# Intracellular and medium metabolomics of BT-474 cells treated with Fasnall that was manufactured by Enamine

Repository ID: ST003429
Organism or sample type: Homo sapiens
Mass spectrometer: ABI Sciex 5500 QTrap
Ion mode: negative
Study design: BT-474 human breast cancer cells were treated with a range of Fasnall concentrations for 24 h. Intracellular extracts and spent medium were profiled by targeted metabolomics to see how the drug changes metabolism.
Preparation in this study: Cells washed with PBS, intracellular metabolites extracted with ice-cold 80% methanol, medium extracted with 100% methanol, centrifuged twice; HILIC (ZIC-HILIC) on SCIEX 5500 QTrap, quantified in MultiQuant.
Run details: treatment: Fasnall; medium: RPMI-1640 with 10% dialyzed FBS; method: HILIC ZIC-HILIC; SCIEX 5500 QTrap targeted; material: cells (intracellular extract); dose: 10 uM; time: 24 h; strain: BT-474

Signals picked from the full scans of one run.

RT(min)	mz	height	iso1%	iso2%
5.96	78.960	5.5e3	-	-
5.98	408.011	2.3e3	-	-
6.00	78.960	5.6e3	-	-
6.00	78.960	9.2e2	-	-
6.04	408.011	2.4e3	-	-
6.06	78.960	5.0e3	-	-
6.10	272.900	4.5e5	-	-
6.10	408.011	1.7e3	-	-
6.12	78.960	1.7e4	-	-
6.14	88.040	4.7e5	-	-
6.14	78.960	2.2e4	-	-
6.14	408.011	3.5e3	-	-
6.20	78.960	1.7e4	-	-
6.25	78.960	1.4e5	-	-
6.25	408.011	6.1e4	-	-
6.29	88.040	4.2e6	-	-
6.31	78.960	3.3e5	-	-
6.31	99.009	1.9e3	-	-
6.33	88.040	3.8e6	-	-
6.35	408.011	1.5e5	-	-
6.37	102.056	1.0e7	-	-
6.37	78.960	4.3e5	-	-
6.37	408.011	1.4e5	-	-
6.39	128.035	4.4e6	-	-
6.46	79.957	7.8e6	-	-
6.46	78.960	1.7e5	-	-
6.54	408.011	1.2e4	-	-
6.58	78.960	2.3e4	-	-
6.60	88.040	4.1e6	-	-
6.61	115.004	1.2e6	-	-
6.63	88.040	4.1e6	-	-
6.65	115.004	9.5e5	-	-
6.68	87.009	8.0e3	-	-
6.70	78.960	8.9e3	-	-
6.72	408.011	1.0e3	-	-
6.74	74.007	1.3e3	-	-
6.84	71.014	3.8e4	-	-
6.84	78.960	3.4e3	-	-
6.89	73.033	2.6e4	-	-
6.91	99.009	4.7e3	-	-
6.93	71.014	3.6e4	-	-
6.93	78.960	1.9e3	-	-
7.08	78.960	2.8e3	-	-
7.10	71.014	4.8e4	-	-
7.10	102.056	3.8e4	-	-
7.10	128.035	1.4e4	-	-
7.14	88.040	3.7e4	-	-
7.18	120.012	1.5e5	-	-
7.18	74.007	4.8e4	-	-
7.18	78.960	4.6e3	-	-
7.22	78.960	4.3e3	-	-
7.24	120.012	1.9e4	-	-
7.24	408.011	1.4e3	-	-
7.30	408.011	9.2e2	-	-
7.32	115.004	3.7e5	-	-
7.42	408.011	8.2e2	-	-
7.47	115.004	3.3e6	-	-
7.47	71.014	1.3e6	-	-
7.47	71.014	2.9e5	-	-
7.49	78.960	6.7e2	-	-
7.60	408.011	9.2e2	-	-
7.64	408.011	1.0e3	-	-
7.78	78.960	1.8e3	-	-
7.91	78.960	2.5e3	-	-
7.95	408.011	3.0e3	-	-
7.95	426.020	1.7e3	-	-
7.98	408.011	3.9e3	-	-
8.06	78.960	2.7e3	-	-
8.10	99.009	1.6e3	-	-
8.24	78.960	1.6e3	-	-
8.24	408.011	7.2e2	-	-
8.32	99.009	1.4e3	-	-
8.41	88.040	1.1e4	-	-
8.42	71.014	4.8e4	-	-
8.52	99.009	1.5e3	-	-
8.79	78.960	1.2e3	-	-
8.80	111.009	7.6e5	-	-
8.80	173.009	6.4e4	-	-
9.71	78.960	1.8e3	-	-
12.84	131.083	4.6e6	-	-
12.84	156.078	3.1e5	-	-
